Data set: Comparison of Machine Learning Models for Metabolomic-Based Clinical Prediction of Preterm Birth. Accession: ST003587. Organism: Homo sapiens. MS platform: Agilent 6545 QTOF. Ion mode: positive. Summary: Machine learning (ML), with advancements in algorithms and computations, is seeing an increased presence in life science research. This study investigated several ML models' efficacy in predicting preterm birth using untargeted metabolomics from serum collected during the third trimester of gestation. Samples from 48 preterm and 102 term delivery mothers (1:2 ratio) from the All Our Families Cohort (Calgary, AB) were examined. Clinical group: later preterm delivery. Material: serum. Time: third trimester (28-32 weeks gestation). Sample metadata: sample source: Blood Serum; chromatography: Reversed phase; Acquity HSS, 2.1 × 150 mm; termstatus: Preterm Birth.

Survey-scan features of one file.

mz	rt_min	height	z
123.080	4.61	6.2e2	-
111.080	4.61	4.0e2	-
402.235	4.62	1.9e3	1
273.130	4.62	5.8e2	-
586.859	4.62	5.1e2	-
313.153	4.62	3.9e2	-
117.549	4.62	1.3e3	-
331.209	4.62	9.5e2	-
481.276	4.62	7.5e2	-
309.129	4.62	4.7e2	-
138.062	4.62	4.1e2	-
663.381	4.63	3.6e2	-
211.143	4.63	2.1e3	-
128.106	4.63	8.1e2	-
150.089	4.63	7.8e2	-
239.070	4.63	5.5e2	-
532.302	4.63	4.8e2	-
86.060	4.63	3.8e2	-
239.088	4.64	1.3e3	-
209.078	4.64	9.8e2	-
694.893	4.64	5.2e2	2
615.347	4.64	4.8e2	2
139.075	4.64	4.3e2	-
664.376	4.65	1.3e3	1
221.078	4.65	9.8e2	-
672.879	4.65	9.4e2	-
476.267	4.65	5.7e2	-
641.892	4.65	5.5e2	-
97.065	4.65	4.6e2	-
475.324	4.65	4.4e2	-
968.554	4.65	3.4e2	1
451.250	4.65	4.7e2	-
653.382	4.65	4.4e2	-
220.093	4.65	3.5e2	-
129.090	4.66	6.6e2	-
774.449	4.66	3.9e2	-
930.547	4.66	1.5e3	-
469.277	4.66	8.6e2	-
642.392	4.66	4.7e2	-
679.387	4.66	4.0e2	-
805.447	4.66	3.7e2	-
673.380	4.67	6.6e2	-
212.098	4.67	5.0e2	-
385.241	4.67	7.9e2	-
183.063	4.67	6.9e2	-
233.114	4.67	6.8e2	-
664.878	4.67	6.1e2	-
987.570	4.67	3.9e2	-
652.883	4.68	4.5e2	-
888.515	4.68	3.7e2	-
671.876	4.68	6.2e2	2
842.475	4.68	4.2e2	-
350.726	4.68	4.1e2	-
719.408	4.69	1.6e3	2
699.441	4.69	9.9e2	1
531.801	4.69	8.0e2	-
931.543	4.69	4.6e2	-
400.220	4.69	4.6e2	-
716.408	4.69	3.8e2	-
286.237	4.70	1.4e3	1
750.426	4.70	5.8e2	2
279.120	4.70	4.7e2	-
697.424	4.70	4.4e2	2
217.143	4.70	1.4e3	-
728.413	4.70	1.1e3	2
239.176	4.70	4.2e2	-
291.081	4.70	4.1e2	-
680.390	4.70	3.6e2	-
283.151	4.71	1.9e3	1
261.157	4.71	1.5e3	1
163.550	4.71	1.3e3	-
350.225	4.71	9.0e2	-
189.050	4.71	7.7e2	-
622.355	4.71	6.8e2	-
211.058	4.71	4.8e2	-
137.054	4.71	4.8e2	-
726.917	4.71	4.4e2	2
91.006	4.71	4.1e2	-
131.001	4.71	3.7e2	-
670.881	4.71	4.8e2	2
805.960	4.71	4.6e2	2
143.117	4.71	3.9e2	-
285.065	4.71	3.7e2	-
959.555	4.72	6.3e2	1
471.736	4.72	6.1e2	-
364.222	4.72	4.7e2	-
143.036	4.72	4.7e2	-
301.162	4.72	4.5e2	-
708.919	4.72	3.8e2	-
335.136	4.72	1.0e3	-
564.356	4.72	7.0e2	1
369.198	4.72	5.9e2	-
112.533	4.72	5.0e2	-
169.085	4.72	4.3e2	-
238.180	4.73	1.5e3	-
774.942	4.73	1.2e3	2
211.131	4.73	5.0e2	-
734.422	4.73	4.5e2	-
103.054	4.73	4.3e2	-
720.412	4.73	8.1e2	-
